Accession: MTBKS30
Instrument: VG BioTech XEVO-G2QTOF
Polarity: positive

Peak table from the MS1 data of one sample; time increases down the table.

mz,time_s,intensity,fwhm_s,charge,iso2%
599.411,656,3.2e2,6,-,-
227.201,656,3.1e2,11,-,-
614.489,656,2.4e2,9,-,-
391.278,656,2.1e2,10,-,-
679.443,656,1.8e2,13,-,-
284.912,656,1.8e2,7,-,-
144.984,657,4.2e2,2,-,-
482.417,657,2.7e2,6,-,-
333.296,657,2.4e2,13,-,-
285.278,657,2.4e2,8,-,-
381.245,657,2.3e2,7,-,-
591.408,657,2.0e2,5,-,-
616.420,657,1.9e2,6,-,-
443.220,657,1.5e2,4,-,-
173.131,657,1.4e2,6,-,-
564.408,657,1.4e2,6,-,-
503.336,657,5.0e2,6,-,-
635.420,657,2.8e2,8,-,-
460.312,657,2.6e2,3,-,-
391.292,657,2.3e2,22,-,-
615.403,657,2.0e2,11,-,-
111.520,657,1.8e2,8,-,-
315.194,657,1.8e2,7,-,-
236.139,657,1.6e2,4,-,-
422.346,657,1.4e2,4,-,-
526.441,657,1.3e2,5,-,-
153.128,658,4.4e2,9,-,-
355.073,658,4.0e2,3,-,-
482.408,658,3.8e2,5,-,-
295.227,658,2.6e2,4,-,-
422.389,658,2.4e2,6,-,-
158.154,658,2.3e2,9,-,-
354.407,658,2.1e2,6,-,-
209.155,658,2.0e2,3,-,-
235.142,658,1.9e2,4,-,-
518.361,658,1.9e2,6,-,-
282.225,658,1.8e2,7,-,-
378.354,658,1.8e2,8,-,-
305.250,658,1.8e2,5,-,-
95.086,658,1.7e2,7,-,-
111.118,658,1.6e2,9,-,-
239.146,658,1.4e2,5,-,-
415.283,658,5.3e2,5,-,-
265.255,658,3.7e2,5,-,-
767.486,658,2.4e2,13,-,-
151.097,658,2.3e2,9,-,-
271.206,658,1.8e2,3,-,-
213.187,658,1.5e2,8,-,-
439.385,658,1.3e2,8,-,-
199.177,658,1.2e2,12,-,-
171.147,659,4.8e2,8,-,-
459.306,659,4.4e2,7,-,-
136.022,659,2.7e2,13,-,-
335.197,659,2.3e2,5,-,-
371.264,659,2.1e2,5,-,-
723.465,659,2.0e2,13,-,-
102.088,659,1.4e2,8,-,-
767.513,659,1.2e2,10,-,-
184.986,660,2.4e2,9,-,-
202.184,660,1.9e2,7,-,-
235.132,660,1.6e2,7,-,-
177.054,660,1.5e2,8,-,-
172.154,660,1.2e2,5,-,-
297.239,660,2.7e2,5,-,-
511.273,660,1.7e2,5,-,-
102.072,660,1.7e2,18,-,-
139.987,660,1.5e2,7,-,-
289.144,661,2.2e2,8,-,-
391.047,661,1.4e2,6,-,-
267.233,661,1.3e2,6,-,-
241.164,663,3.8e2,5,-,-
315.251,663,3.2e2,6,-,-
251.186,663,2.9e2,24,-,-
153.139,663,1.9e2,6,-,-
309.226,664,1.8e2,5,-,-
181.118,664,1.4e2,5,-,-
635.423,664,1.2e2,6,-,-
170.093,665,2.1e2,12,-,-
212.128,665,1.9e2,8,-,-
335.205,665,1.6e2,7,-,-
281.300,665,1.3e2,9,-,-
351.190,665,1.3e2,12,-,-
235.185,666,3.5e2,12,-,-
202.173,666,2.5e2,9,-,-
660.247,666,2.2e2,4,-,-
142.095,667,2.1e2,13,-,-
624.293,668,3.4e2,7,-,-
391.287,668,1.9e2,13,-,-
136.025,668,1.5e2,8,-,-
207.162,668,1.8e2,7,-,-
693.452,669,1.2e2,17,-,-
235.179,671,3.8e2,16,-,-
200.166,671,3.7e2,15,-,-
591.252,671,3.5e2,5,-,-
187.126,671,3.0e2,7,-,-
236.141,671,2.4e2,9,-,-
112.083,671,1.3e2,9,-,-
589.242,672,5.0e2,5,-,-
591.268,672,3.1e2,4,-,-
100.075,672,2.1e2,16,-,-
367.189,672,2.1e2,8,-,-
591.401,672,1.4e2,9,-,-
510.187,672,1.2e2,7,-,-
452.393,672,1.2e2,6,-,-
413.172,672,1.4e2,3,-,-
103.955,672,1.4e2,20,-,-
584.471,672,1.3e2,8,-,-
391.341,673,2.1e2,3,-,-
233.081,673,1.6e2,9,-,-
158.154,673,1.4e2,12,-,-
599.411,674,2.9e2,5,-,-
184.985,674,2.5e2,5,-,-
143.126,674,2.4e2,10,-,-
473.327,674,1.8e2,7,-,-
525.218,674,1.6e2,10,-,-
605.389,674,1.6e2,3,-,-
501.096,674,1.6e2,4,-,-
289.136,674,3.1e2,21,-,-
241.159,674,2.6e2,8,-,-
198.148,674,2.0e2,7,-,-
149.026,674,1.8e2,4,-,-
415.290,674,1.5e2,4,-,-
345.239,674,1.2e2,3,-,-
254.155,675,3.6e2,8,-,-
565.135,675,2.7e2,3,-,-
275.127,675,1.5e2,5,-,-
399.193,675,1.4e2,10,-,-
142.097,676,2.7e2,8,-,-
136.021,676,2.2e2,10,-,-
189.960,676,2.1e2,24,-,-
130.123,676,1.6e2,20,-,-
277.106,676,1.5e2,7,-,-
200.164,677,5.3e2,14,-,-
153.141,677,5.1e2,6,-,-
202.180,677,4.8e2,21,-,-
158.117,677,4.7e2,8,-,-
207.159,677,2.5e2,11,-,-
125.087,677,1.4e2,6,-,-
565.150,679,3.6e2,10,-,-
233.076,679,2.2e2,6,-,-
381.161,679,2.6e2,8,-,-
610.177,679,1.6e2,8,-,-
231.096,679,1.5e2,11,-,-
349.178,680,4.5e2,9,-,-
365.172,680,2.5e2,12,-,-
353.210,680,2.5e2,6,-,-
363.153,680,2.1e2,6,-,-
140.108,680,1.8e2,6,-,-
525.245,680,1.6e2,8,-,-
115.084,680,1.3e2,7,-,-
129.066,680,1.2e2,11,-,-
70.066,680,1.2e2,7,-,-
351.193,681,2.8e2,8,-,-
415.190,681,2.1e2,8,-,-
409.164,681,1.7e2,15,-,-
254.149,681,3.1e2,8,-,-
234.961,681,2.5e2,4,-,-
413.179,681,1.7e2,11,-,-
170.097,682,2.0e2,14,-,-
102.073,683,1.6e2,6,-,-
622.274,684,4.7e2,6,-,-
651.290,684,4.4e2,5,1,-
639.289,684,3.8e2,7,-,-
112.083,685,1.2e2,11,-,-
184.986,687,1.9e2,10,-,-
985.656,688,5.2e2,4,1,-
556.330,688,2.6e2,5,-,-
501.840,689,4.3e2,8,-,-
111.022,689,2.5e2,9,-,-
233.076,689,2.0e2,11,-,-
556.842,689,1.3e2,4,-,-
512.802,690,3.8e2,10,2,-
279.159,690,3.8e2,3,-,-
336.328,690,2.9e2,7,-,-
354.413,690,2.2e2,23,-,-
523.847,690,2.2e2,7,-,-
1029.669,690,2.2e2,4,-,-
535.812,690,1.7e2,3,-,-
479.822,690,3.6e2,7,-,-
171.151,690,3.3e2,13,-,-
810.545,690,3.2e2,4,-,-
468.278,690,2.5e2,9,-,-
524.357,690,2.1e2,7,-,-
381.163,690,1.9e2,6,-,-
365.162,690,1.9e2,5,-,-
191.962,690,1.6e2,11,-,-
275.129,690,1.5e2,4,-,-
399.184,690,1.5e2,11,-,-
493.825,690,1.3e2,8,-,-
187.124,690,1.3e2,8,-,-
425.154,691,2.0e2,7,-,-
987.663,691,1.6e2,4,-,-
678.464,692,5.3e2,5,1,-
512.808,692,4.2e2,8,1,-
853.537,692,3.2e2,8,-,-
767.519,692,2.7e2,6,-,-
986.633,692,2.4e2,6,-,-
656.518,692,2.1e2,7,-,-
534.810,692,2.1e2,8,2,-
409.267,692,1.9e2,11,-,-
349.175,694,4.8e2,4,-,-
897.571,694,4.4e2,10,-,-
590.408,694,4.1e2,5,-,-
547.380,694,2.6e2,5,-,-
100.075,694,1.7e2,5,-,-
613.499,694,1.2e2,9,-,-
335.199,695,4.9e2,15,-,-
568.476,695,4.6e2,8,-,-
524.457,695,3.9e2,2,-,-
534.818,695,3.3e2,9,-,-
723.487,695,2.3e2,7,-,-
235.181,695,2.2e2,8,-,-
766.498,695,2.2e2,8,-,-
788.619,695,1.7e2,8,-,-
468.780,695,1.2e2,7,-,-
766.527,695,4.6e2,9,-,-
104.109,695,4.2e2,6,-,-
568.490,695,3.2e2,5,-,-
233.081,695,2.5e2,13,-,-
612.521,695,2.3e2,4,1,-
568.467,695,2.2e2,6,-,-
523.856,695,1.4e2,9,-,-
633.449,696,4.6e2,4,-,-
490.278,696,2.7e2,3,-,-
744.582,696,2.3e2,10,1,-
100.078,696,1.7e2,9,-,-
985.622,696,1.5e2,5,-,-
375.351,696,1.4e2,5,-,-
524.364,696,1.3e2,3,-,-
546.396,696,2.2e2,4,-,-
810.556,696,2.2e2,4,-,-
279.092,696,1.4e2,3,-,-
345.038,696,1.4e2,5,-,-
490.798,697,2.5e2,6,-,-
383.191,697,1.5e2,8,-,-
153.147,697,1.4e2,3,-,-
236.965,698,2.3e2,4,-,-
458.338,698,1.5e2,6,-,-
291.139,698,1.4e2,9,-,-
102.074,698,1.3e2,13,-,-
350.181,698,1.3e2,3,-,-
765.501,698,4.6e2,4,-,-
512.309,698,4.6e2,3,-,-
367.189,698,3.5e2,4,-,-
132.139,698,1.8e2,3,-,-
187.132,698,1.5e2,4,-,-
179.065,698,1.4e2,3,-,-
441.259,698,1.3e2,7,-,-
413.309,699,3.1e2,4,-,-
363.151,699,1.6e2,4,-,-
898.597,699,2.5e2,5,-,-
231.106,699,1.4e2,2,-,-
986.646,699,1.4e2,4,-,-
635.436,699,1.3e2,6,-,-
853.559,700,4.2e2,6,-,-
721.498,700,3.6e2,6,-,-
351.195,700,4.1e2,7,-,-
381.164,700,2.9e2,5,-,-
501.346,700,2.4e2,5,-,-
335.209,700,2.2e2,7,-,-
136.023,700,2.1e2,5,-,-
399.197,700,2.1e2,4,-,-
321.133,700,1.5e2,9,-,-
226.180,701,3.7e2,17,-,-
810.543,701,1.9e2,4,-,-
458.287,701,1.8e2,4,-,-
728.191,701,1.5e2,5,-,-
153.138,703,4.9e2,55,-,-
429.236,703,2.0e2,5,-,-
369.195,703,1.9e2,6,-,-
354.404,703,1.9e2,7,-,-
140.106,703,1.6e2,8,-,-
337.218,703,1.5e2,8,-,-
236.150,703,1.4e2,5,-,-
415.193,703,1.3e2,5,-,-
267.267,703,1.2e2,5,-,-
422.306,703,1.2e2,8,-,-
365.173,703,4.3e2,11,-,-
607.294,703,2.0e2,9,-,-
383.179,703,1.9e2,4,-,-
198.147,703,1.9e2,7,-,-
637.419,704,3.5e2,3,-,-
202.182,704,2.6e2,10,-,-
143.125,704,1.5e2,5,-,-
254.153,704,4.5e2,18,-,-
236.143,704,2.5e2,11,-,-
381.171,704,1.8e2,6,-,-
143.129,704,1.7e2,6,-,-
353.198,704,1.5e2,5,-,-
637.401,705,4.1e2,7,-,-
122.925,705,2.7e2,9,-,-
365.168,705,3.6e2,4,-,-
233.079,706,2.6e2,9,-,-
338.334,706,1.8e2,7,-,-
149.023,706,1.6e2,10,-,-
427.151,706,1.4e2,5,-,-
236.965,706,2.3e2,2,-,-
638.411,706,2.0e2,7,-,-
607.306,706,1.3e2,5,-,-
420.323,706,1.2e2,10,-,-
158.116,707,3.9e2,7,-,-
367.192,707,3.5e2,6,1,-
425.156,707,3.2e2,3,-,-
525.235,707,2.3e2,3,-,-
413.307,707,1.9e2,3,-,-
350.180,707,1.3e2,7,-,-
146.983,707,3.9e2,5,-,-
363.151,707,2.7e2,7,-,-
379.151,707,1.7e2,7,-,-
354.410,708,2.7e2,16,-,-
202.185,708,2.6e2,17,-,-
428.998,708,1.7e2,5,-,-
240.161,708,5.4e2,14,-,-
189.955,708,1.4e2,6,-,-
284.330,708,1.3e2,8,-,-
225.171,709,4.7e2,8,-,-
351.192,709,4.6e2,13,-,-
231.099,709,2.8e2,22,-,-
184.987,711,1.8e2,9,-,-
813.473,711,4.4e2,7,-,-
202.179,711,3.0e2,13,-,-
187.125,711,2.3e2,14,-,-
383.185,711,2.0e2,8,-,-
236.149,711,2.0e2,4,-,-
527.316,711,1.9e2,3,-,-
431.175,711,1.4e2,7,-,-
353.209,712,2.6e2,5,-,-
142.097,712,1.9e2,5,-,-
251.185,712,1.9e2,5,-,-
129.065,712,1.5e2,8,-,-
570.845,712,1.4e2,3,-,-
548.332,713,5.6e2,9,2,-
425.150,713,2.1e2,2,-,-
321.317,713,3.4e2,3,-,-
969.635,713,3.2e2,3,1,-
1013.680,713,2.5e2,6,1,41
379.156,713,1.6e2,6,-,-
206.888,713,1.3e2,12,-,-
837.504,713,1.2e2,3,-,-
112.087,714,3.7e2,9,-,-
381.172,714,2.7e2,6,-,-
882.586,714,1.9e2,3,-,-
969.659,715,4.3e2,8,-,-
525.224,715,2.3e2,20,-,-
363.165,715,2.3e2,4,-,-
505.296,715,2.0e2,7,-,-
1013.661,715,2.0e2,11,-,-
355.407,715,1.3e2,4,-,-
570.344,715,3.1e2,6,-,-
493.838,715,2.2e2,6,2,-
482.288,715,2.1e2,9,-,-
112.018,715,1.4e2,14,-,-
881.605,716,5.6e2,7,1,-
482.800,716,1.7e2,4,-,-
413.176,716,1.6e2,7,-,-
772.619,716,1.5e2,2,-,-
1057.686,716,1.3e2,5,-,-
925.590,716,4.1e2,4,-,-
794.544,716,2.9e2,6,-,-
335.210,716,2.3e2,5,-,-
971.658,716,1.4e2,9,-,-
132.139,716,1.3e2,10,-,-
837.569,717,5.4e2,11,-,-
526.820,717,4.4e2,11,-,-
124.085,717,4.1e2,2,-,-
235.182,717,3.3e2,8,-,-
236.961,717,3.3e2,14,-,-
969.648,717,3.2e2,8,-,-
838.583,717,2.4e2,8,-,-
170.097,717,2.0e2,20,-,-
143.124,717,1.5e2,9,-,-
971.638,717,1.5e2,5,-,-
369.202,717,1.4e2,8,-,-
816.651,717,1.3e2,6,-,-
515.862,717,2.9e2,5,-,-
548.825,717,2.1e2,4,-,-
926.653,717,1.5e2,9,-,-
706.471,717,1.3e2,6,-,-
617.445,719,5.4e2,5,-,-
925.634,719,3.5e2,6,-,-
596.522,719,2.3e2,5,-,-
504.799,719,1.4e2,6,-,-
379.147,719,1.4e2,7,-,-
816.626,719,1.3e2,8,-,-
427.152,719,1.3e2,8,-,-
121.066,719,1.2e2,13,-,-
139.915,719,1.2e2,9,-,-
225.167,720,4.6e2,4,-,-
365.168,720,3.8e2,5,-,-
158.120,720,2.7e2,4,-,-
236.141,720,2.2e2,14,-,-
198.150,720,1.9e2,7,-,-
926.608,720,1.9e2,8,-,-
837.540,720,1.7e2,3,-,-
321.125,720,1.6e2,5,-,-
838.596,720,1.3e2,6,-,-
705.508,720,4.4e2,7,-,-
351.187,720,3.8e2,2,-,-
684.569,720,1.9e2,9,-,-
552.484,720,1.9e2,6,-,-
